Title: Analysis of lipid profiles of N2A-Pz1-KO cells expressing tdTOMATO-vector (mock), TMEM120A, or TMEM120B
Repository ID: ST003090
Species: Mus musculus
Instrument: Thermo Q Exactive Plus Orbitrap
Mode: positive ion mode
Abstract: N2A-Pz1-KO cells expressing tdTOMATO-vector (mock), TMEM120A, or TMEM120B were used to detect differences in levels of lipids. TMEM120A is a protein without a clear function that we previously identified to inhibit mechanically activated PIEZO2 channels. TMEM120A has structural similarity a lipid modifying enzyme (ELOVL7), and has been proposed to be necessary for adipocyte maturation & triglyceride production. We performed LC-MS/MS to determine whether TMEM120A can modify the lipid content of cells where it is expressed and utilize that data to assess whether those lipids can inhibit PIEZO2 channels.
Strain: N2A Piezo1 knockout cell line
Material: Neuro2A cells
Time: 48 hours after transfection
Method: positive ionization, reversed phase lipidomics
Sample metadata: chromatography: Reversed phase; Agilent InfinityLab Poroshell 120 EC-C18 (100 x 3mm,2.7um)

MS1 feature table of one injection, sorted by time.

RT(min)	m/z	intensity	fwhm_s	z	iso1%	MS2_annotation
15.57	724.681	6.0e6	11	1	52	DG 42:1, C45H86O5 [M+NH4]+
15.57	639.628	2.6e6	11	1	42
15.57	954.788	2.4e6	18	1	58	C56H109NO8P+
15.63	656.655	2.9e6	11	1	43
15.63	682.670	1.9e6	12	1	47
15.65	690.581	2.4e6	11	1	53
15.65	565.910	1.8e6	454	-	-
15.66	812.655	2.7e7	11	1	60
15.66	817.610	2.9e6	11	1	61
15.66	795.628	2.7e6	11	1	58
15.66	840.686	2.4e6	10	1	64
15.67	882.733	1.8e6	11	1	67
15.80	956.803	3.2e6	19	1	62
15.81	726.697	4.4e6	11	1	50
15.81	877.782	2.4e6	12	1	51
15.81	740.676	2.3e6	12	1	48
15.83	982.819	2.9e6	19	1	65	C58H113NO8P+
15.84	752.712	2.4e6	11	1	49
15.87	766.691	2.7e6	11	1	54
15.94	556.566	1.2e7	11	1	39
15.94	792.707	2.1e6	11	1	55
15.97	582.582	6.1e6	10	1	40
16.08	768.707	6.5e6	11	1	51
16.08	984.835	2.0e6	21	1	68
16.10	880.717	4.1e6	11	1	64
16.10	1010.850	2.2e6	20	1	69	C60H117NO8P+
16.15	794.723	9.1e6	12	1	53
16.17	694.613	3.9e6	11	1	51	C46H80NO3+
16.21	820.738	5.9e6	12	1	57	TG 48:2, C51H94O6 [M+NH4]+
16.28	584.597	1.9e7	10	1	42
16.28	589.553	2.2e6	9	1	40
16.28	846.754	2.2e6	13	1	61	TG 50:3, C53H96O6 [M+NH4]+
16.29	808.738	2.3e6	12	1	60
16.29	567.571	2.1e6	9	1	40
16.31	610.613	3.7e6	10	1	45
16.39	796.738	1.1e7	12	1	54	TG 46:0, C49H94O6 [M+NH4]+
16.42	829.798	5.7e7	12	1	55
16.42	834.753	5.5e6	13	1	55
16.42	828.792	3.6e6	12	-	-
16.42	857.828	3.4e6	12	1	58
16.42	913.891	2.8e6	12	1	66
16.44	899.876	3.0e6	12	1	61
16.45	822.754	1.9e7	12	1	57	TG 48:1, C51H96O6 [M+NH4]+
16.46	723.662	1.1e7	15	1	52
16.51	716.618	3.8e6	15	1	50
16.52	848.769	1.5e7	13	1	59	TG 50:2, C53H98O6 [M+NH4]+
16.55	810.754	1.8e6	12	1	54
16.58	874.785	5.2e6	14	1	63
16.58	754.728	3.8e6	11	1	48
16.62	780.743	3.8e6	12	1	54	C49H94O5 [M+NH4]+
16.62	836.770	2.3e6	12	1	52	TG 49:1, C52H98O6 [M+NH4]+
16.63	900.801	1.9e6	16	1	62
16.66	612.629	7.9e6	11	1	44
16.72	688.602	1.9e6	10	1	51	CE 20:5, C47H74O2 [M+NH4]+
16.73	824.770	1.5e7	11	1	57
16.77	855.740	2.7e6	12	1	58
16.79	850.785	2.7e7	12	1	59
16.84	876.801	2.2e7	12	1	61	TG 52:2, C55H102O6 [M+NH4]+
16.86	664.602	2.3e6	12	1	49	CE 18:3, C45H74O2 [M+NH4]+
16.86	881.756	2.1e6	12	1	60	C55H102NaO6+
16.89	714.618	4.3e6	11	1	53	CE 22:6, C49H76O2 [M+NH4]+
16.90	902.816	8.0e6	14	1	66	TG 54:3, C57H104O6 [M+NH4]+
16.93	782.759	1.3e7	12	1	53
16.98	808.775	1.7e7	12	1	56	C51H98O5 [M+NH4]+
17.00	813.730	1.9e6	13	1	58
17.03	690.618	2.0e7	11	1	52	CE 20:4, C47H76O2 [M+NH4]+
17.03	695.573	2.4e6	11	1	55
17.04	834.790	7.4e6	14	1	61	C53H104NO5+
17.06	640.602	6.2e6	11	1	47	CE 16:1, C43H74O2 [M+NH4]+
17.07	645.557	2.0e6	12	1	46	C43H74NaO2+
17.08	369.351	3.7e7	18	1	30	C27H45+
17.13	852.801	1.1e7	11	1	59
17.15	666.618	1.7e7	12	1	52	CE 18:2, C45H76O2 [M+NH4]+
17.15	883.771	1.9e6	12	1	60
17.17	878.816	2.0e7	12	1	61	TG 52:1, C55H104O6 [M+NH4]+
17.17	671.573	2.3e6	12	1	51	C45H76NaO2+
17.21	904.832	1.4e7	13	1	62	TG 54:2, C57H106O6 [M+NH4]+
17.27	930.847	3.6e6	14	1	64
17.28	692.634	2.6e6	12	1	56	CE 20:3, C47H78O2 [M+NH4]+
17.28	654.618	1.8e6	11	1	46	CE 17:1, C44H76O2 [M+NH4]+
17.32	815.745	3.0e6	9	1	54
17.32	880.868	2.0e6	12	1	64
17.34	810.790	2.2e7	12	1	57
17.34	894.884	1.8e6	14	1	59
17.35	537.524	3.1e6	13	1	38
17.38	836.806	3.1e7	13	1	59
17.39	841.761	3.7e6	12	1	60	C53H102NaO5+
17.39	906.883	2.2e6	13	1	60
17.39	920.899	2.0e6	14	1	74
17.42	862.821	1.5e7	13	1	60
17.45	867.776	1.8e6	14	1	64
17.46	642.618	1.7e6	11	1	52
17.49	675.677	6.4e7	13	1	51
17.49	680.632	6.9e6	19	1	47
17.49	1333.321	6.7e6	10	1	91
17.49	1300.261	1.9e6	10	1	93
17.51	703.708	2.5e6	18	1	60
17.52	369.351	2.2e8	14	1	30	C27H45+
17.52	674.671	4.1e6	13	-	-
17.52	448.327	1.9e6	320	-	-	C23H46NO7+
17.53	668.633	2.3e7	13	1	52	CE 18:1, C45H78O2 [M+NH4]+
17.53	880.832	5.6e6	12	1	60	TG 52:0, C55H106O6 [M+NH4]+
17.53	1326.277	4.4e6	11	1	93
17.56	888.837	2.5e6	17	1	64
17.58	906.847	9.0e6	13	1	65	TG 54:1, C57H108O6 [M+NH4]+
17.60	673.589	2.6e6	17	1	50	C45H78NaO2+
17.62	932.863	5.8e6	12	1	67	TG 56:2, C59H110O6 [M+NH4]+
17.76	908.899	1.8e6	11	1	66
17.77	838.821	2.0e7	11	1	60
17.77	565.555	2.3e6	13	1	43
17.79	843.777	2.8e6	13	1	57
17.82	864.837	2.5e7	12	1	61
17.83	869.792	3.4e6	14	1	60
17.89	890.853	1.0e7	14	1	65
17.96	916.868	1.7e6	15	-	-	C59H110O5 [M+NH4]+
18.00	908.863	3.6e6	11	1	61	C57H114NO6+
18.03	696.665	1.9e6	12	1	54	CE 20:1, C47H82O2 [M+NH4]+
18.04	934.879	5.5e6	13	1	64	C59H116NO6+
18.07	960.895	3.4e6	14	1	69	TG 58:2, C61H114O6 [M+NH4]+
18.24	871.808	2.2e6	12	1	62
18.25	866.853	1.1e7	12	1	62
18.31	892.869	1.3e7	13	1	65	C57H114NO5+
18.32	897.824	2.5e6	14	1	63	C57H110NaO5+
18.37	918.884	5.6e6	14	1	68
18.49	936.895	2.8e6	12	1	69
18.55	962.910	4.2e6	14	1	72	TG 58:1, C61H116O6 [M+NH4]+
18.59	988.926	2.6e6	14	1	68	TG 60:2, C63H118O6 [M+NH4]+
18.79	894.884	5.2e6	12	1	65
18.84	338.341	2.0e6	194	-	-
18.85	920.900	7.1e6	13	1	66
18.88	946.915	3.1e6	14	1	70	C61H120NO5+
19.11	990.942	2.6e6	13	1	70	TG 60:1, C63H120O6 [M+NH4]+
19.22	369.351	2.1e6	14	1	29
19.39	922.916	2.6e6	12	1	66
19.43	948.931	3.6e6	14	1	69
20.34	279.159	4.8e6	138	-	-
22.27	268.998	3.3e6	11	1	6
22.55	219.054	3.7e6	8	-	-
22.65	262.981	2.0e6	51	-	-
22.73	219.054	6.0e6	44	-	-
22.73	338.967	1.7e6	15	-	-
